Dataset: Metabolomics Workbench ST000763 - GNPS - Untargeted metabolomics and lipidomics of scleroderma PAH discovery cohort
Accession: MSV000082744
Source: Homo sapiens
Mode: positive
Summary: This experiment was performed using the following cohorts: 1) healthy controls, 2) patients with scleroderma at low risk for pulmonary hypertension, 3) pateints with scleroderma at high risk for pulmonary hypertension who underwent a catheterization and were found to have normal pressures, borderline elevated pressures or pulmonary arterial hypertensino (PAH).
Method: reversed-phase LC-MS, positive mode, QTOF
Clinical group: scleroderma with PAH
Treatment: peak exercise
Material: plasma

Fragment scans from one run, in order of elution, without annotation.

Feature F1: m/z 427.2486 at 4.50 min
mz,intensity
88.075,69
88.117,93
100.116,74
101.113,50
162.970,63
164.983,549
179.001,999
194.993,241
247.057,116
247.068,116
329.134,134

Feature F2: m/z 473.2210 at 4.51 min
mz,intensity
147.021,118
165.031,47
229.004,44
305.035,52
361.097,110
417.160,999
473.223,450

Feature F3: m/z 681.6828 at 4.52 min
mz,intensity
59.063,44
344.351,504
621.304,999
621.330,114
621.414,597
681.691,282

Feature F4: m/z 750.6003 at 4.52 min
mz,intensity
184.073,125
360.320,106
413.262,999
733.415,105

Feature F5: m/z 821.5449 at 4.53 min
mz,intensity
219.176,172
350.173,553
568.336,369
786.500,999
804.509,136
821.533,865

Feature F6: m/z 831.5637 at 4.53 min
mz,intensity
163.118,14
184.075,62
219.170,48
231.175,128
378.166,25
413.270,53
441.277,16
441.289,59
484.209,85
495.209,29
572.523,51
646.326,116
702.367,80
707.596,27
725.340,28
734.561,63
758.438,14
769.378,57
796.509,44
814.517,24
814.543,73
831.556,999

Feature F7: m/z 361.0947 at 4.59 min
mz,intensity
159.082,206
163.074,313
164.078,209
223.045,244
223.055,549
240.991,635
241.063,254
257.001,524
279.123,410
305.035,999

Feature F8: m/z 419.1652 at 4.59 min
mz,intensity
71.087,30
85.105,49
88.114,25
127.154,40
148.126,65
149.022,152
217.144,65
273.217,29
275.161,162
374.950,17
419.162,999

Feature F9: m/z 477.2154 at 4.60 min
mz,intensity
215.142,108
223.051,143
243.177,53
271.206,178
279.115,227
305.034,111
335.179,454
361.098,294
417.159,999
477.213,109

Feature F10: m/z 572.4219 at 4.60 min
mz,intensity
100.112,92
100.117,181
223.055,22
249.066,12
335.180,61
361.199,164
417.146,46
417.169,293
417.275,115
473.314,65
473.324,95
572.426,999

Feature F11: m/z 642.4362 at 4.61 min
mz,intensity
385.298,50
505.352,80
512.191,87
513.195,88
568.252,45
569.251,116
625.322,999
625.408,120
642.440,113

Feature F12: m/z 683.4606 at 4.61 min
mz,intensity
510.188,99
511.190,140
566.249,54
567.259,155
622.316,142
623.317,999

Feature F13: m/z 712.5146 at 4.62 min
mz,intensity
88.113,425
89.116,184
184.069,84
509.179,185
565.236,293
621.305,999
641.287,52
643.307,868
644.313,104
694.370,596

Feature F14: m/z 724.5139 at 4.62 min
mz,intensity
100.114,66
102.129,284
103.087,48
103.131,103
566.242,69
621.306,141
622.313,199
623.314,692
625.312,101
667.190,40
683.232,999
724.517,393

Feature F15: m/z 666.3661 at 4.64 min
mz,intensity
509.184,121
565.246,93
621.309,999
666.367,887

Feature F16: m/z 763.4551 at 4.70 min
mz,intensity
143.118,96
143.154,999
643.286,55
703.301,226
763.455,496

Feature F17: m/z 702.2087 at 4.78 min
mz,intensity
184.078,30
207.037,30
223.062,157
267.002,120
281.050,130
297.085,70
341.019,230
355.071,546
371.102,528
429.091,278
445.121,313
463.111,71
517.873,30
639.858,25
639.960,33
640.213,42
643.293,100
644.294,38
667.161,43
667.177,155
685.199,73
702.210,999

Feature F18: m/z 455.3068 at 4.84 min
mz,intensity
100.113,64
137.133,17
237.008,28
267.267,18
290.954,19
323.224,370
334.989,27
356.233,21
368.231,28
394.995,22
395.205,22
413.268,37
414.268,366
437.284,15
437.440,15
438.444,85
455.310,999

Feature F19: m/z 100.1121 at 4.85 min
mz,intensity
55.058,999
83.088,723
100.115,641

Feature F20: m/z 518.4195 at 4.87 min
mz,intensity
55.057,21
83.087,42
100.114,466
518.417,999

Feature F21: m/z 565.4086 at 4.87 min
mz,intensity
223.052,173
271.204,64
279.113,170
335.174,59
377.099,129
397.058,119
413.320,207
413.370,41
431.335,104
453.119,177
509.182,999
547.403,86
565.410,333

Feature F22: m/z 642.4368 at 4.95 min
mz,intensity
105.071,118
385.292,68
505.351,75
625.321,88
625.405,999
642.436,542

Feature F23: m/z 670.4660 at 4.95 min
mz,intensity
100.114,10
105.071,56
119.089,50
129.060,15
135.079,11
385.293,120
519.339,52
519.395,22
533.337,30
585.474,24
625.317,16
625.390,72
625.419,123
653.426,109
653.464,59
653.496,67
670.474,999

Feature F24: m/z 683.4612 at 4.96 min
mz,intensity
59.064,37
545.292,23
563.282,30
567.277,25
610.294,17
622.332,41
623.319,386
623.411,16
623.454,69
638.305,26
683.466,999

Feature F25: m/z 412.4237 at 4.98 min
mz,intensity
59.063,51
83.088,60
88.116,59
100.112,999
325.287,104
412.427,76

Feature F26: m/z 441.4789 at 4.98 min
mz,intensity
59.064,108
88.076,56
88.114,567
100.114,374
354.379,999
358.182,76
383.308,157
441.477,315

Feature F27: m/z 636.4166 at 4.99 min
mz,intensity
225.028,43
253.194,40
257.186,92
281.102,122
563.230,250
619.297,999
636.424,135

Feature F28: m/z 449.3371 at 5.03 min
mz,intensity
59.063,430
184.060,26
350.342,107
366.173,73
366.224,27
449.339,999

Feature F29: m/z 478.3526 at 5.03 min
mz,intensity
88.078,472
88.112,962
223.052,83
224.059,55
251.120,88
272.210,91
280.122,232
336.173,424
362.103,158
417.171,151
418.148,265
418.171,999
460.188,159
461.306,79
478.349,722

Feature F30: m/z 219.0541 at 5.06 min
mz,intensity
54.985,168
98.976,999
158.991,222
159.028,111
159.039,222

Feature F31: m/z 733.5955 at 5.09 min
mz,intensity
184.073,289
675.544,999
733.596,172

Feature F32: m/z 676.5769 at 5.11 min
mz,intensity
184.074,999
185.076,201

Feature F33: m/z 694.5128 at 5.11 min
mz,intensity
74.097,106
474.457,57
492.481,50
579.535,999
664.966,47
665.002,70
677.526,83

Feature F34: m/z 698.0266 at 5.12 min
mz,intensity
514.458,768
515.467,126
638.451,999
639.440,112
695.287,46

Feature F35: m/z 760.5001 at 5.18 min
mz,intensity
59.063,41
184.074,478
185.075,56
700.494,41
701.559,100
702.562,999
743.543,40
760.507,885

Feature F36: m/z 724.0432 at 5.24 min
mz,intensity
540.476,819
541.478,187
664.470,999
665.473,328
724.041,122

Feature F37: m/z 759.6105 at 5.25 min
mz,intensity
184.074,269
701.561,999
759.602,232

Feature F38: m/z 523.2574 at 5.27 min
mz,intensity
95.054,12
107.049,80
121.061,25
131.048,27
131.083,40
144.052,17
145.063,40
147.072,23
159.019,102
159.080,291
215.082,76
253.121,85
523.260,999

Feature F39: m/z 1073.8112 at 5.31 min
mz,intensity
664.461,82
664.483,101
721.424,53
723.546,999
1043.682,48
1073.813,338

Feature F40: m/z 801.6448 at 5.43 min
mz,intensity
184.072,297
185.077,26
503.287,18
618.461,97
711.535,29
739.500,28
742.450,92
743.548,100
770.501,29
781.554,22
799.018,20
801.640,999

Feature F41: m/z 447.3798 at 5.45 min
mz,intensity
57.074,203
57.084,45
71.088,320
85.103,398
99.119,100
100.114,65
101.109,40
141.164,296
149.023,999
165.093,77
191.105,41
280.138,67
289.184,500
307.199,175
387.097,59
429.380,439
430.381,62

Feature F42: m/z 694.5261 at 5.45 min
mz,intensity
579.537,858
694.527,999

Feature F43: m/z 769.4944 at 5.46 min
mz,intensity
162.958,37
528.486,33
652.472,212
709.394,39
710.422,45
711.484,26
711.542,429
769.500,999

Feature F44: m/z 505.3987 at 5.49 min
mz,intensity
59.064,999
100.118,136
505.399,851

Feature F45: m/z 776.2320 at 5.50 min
mz,intensity
184.071,46
223.069,93
266.996,67
281.048,111
297.084,74
341.020,172
355.071,300
371.100,293
429.074,42
429.092,162
445.115,218
503.105,161
593.459,61
617.167,63
617.185,67
717.419,60
717.440,126
741.176,52
741.221,65
741.551,48
746.015,35
776.228,999

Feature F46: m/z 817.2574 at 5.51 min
mz,intensity
59.061,45
59.069,20
179.109,164
219.174,210
470.232,112
688.396,68
730.547,332
753.536,71
800.532,110
817.263,999

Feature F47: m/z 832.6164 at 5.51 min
mz,intensity
184.075,329
534.265,44
550.352,66
563.360,113
607.415,75
609.273,65
647.460,178
649.520,43
687.477,157
731.541,80
733.545,61
773.503,55
774.563,999
810.487,52

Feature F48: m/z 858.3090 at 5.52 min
mz,intensity
59.069,53
83.085,84
100.113,338
756.530,127
858.310,999

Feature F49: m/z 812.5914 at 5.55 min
mz,intensity
184.072,164
627.526,58
752.517,115
754.535,999

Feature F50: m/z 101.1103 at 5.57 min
mz,intensity
54.044,21
55.058,238
56.062,324
59.065,215
84.092,370
101.114,999

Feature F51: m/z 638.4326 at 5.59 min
mz,intensity
88.114,195
279.115,25
335.173,24
509.181,113
551.328,24
565.245,82
621.308,584
638.426,999

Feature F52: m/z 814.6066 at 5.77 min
mz,intensity
184.073,128
756.550,999
814.606,177

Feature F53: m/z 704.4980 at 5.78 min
mz,intensity
125.001,56
184.073,999
185.077,318
686.568,73

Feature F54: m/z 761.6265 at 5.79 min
mz,intensity
184.073,282
703.574,999
761.626,130

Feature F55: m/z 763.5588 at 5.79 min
mz,intensity
184.073,248
185.076,58
444.216,57
666.484,48
704.575,156
705.581,999
725.564,144
733.527,43

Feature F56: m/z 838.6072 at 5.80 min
mz,intensity
184.073,119
780.553,999
838.604,183

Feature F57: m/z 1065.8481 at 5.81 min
mz,intensity
184.073,150
666.480,111
703.572,999
704.575,44
725.555,634
1065.840,400

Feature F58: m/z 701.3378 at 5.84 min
mz,intensity
117.097,50
184.072,999
264.278,56
575.484,110
683.585,60

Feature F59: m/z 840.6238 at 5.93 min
mz,intensity
184.073,135
782.566,999

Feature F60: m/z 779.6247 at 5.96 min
mz,intensity
146.982,66
184.073,231
574.489,119
595.466,139
596.472,843
719.460,82
720.464,999

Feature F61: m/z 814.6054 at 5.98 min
mz,intensity
184.073,170
627.534,61
628.541,90
629.539,520
673.519,95
754.532,43
756.551,999

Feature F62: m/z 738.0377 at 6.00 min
mz,intensity
184.077,30
444.226,22
476.316,45
478.329,75
478.353,23
483.325,30
522.522,86
549.489,52
597.491,46
610.923,64
708.502,9
738.042,999

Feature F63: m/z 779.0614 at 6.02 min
mz,intensity
184.074,724
185.078,91
186.082,70
695.463,45
732.547,900
733.556,999
734.538,70
734.566,342
754.527,246
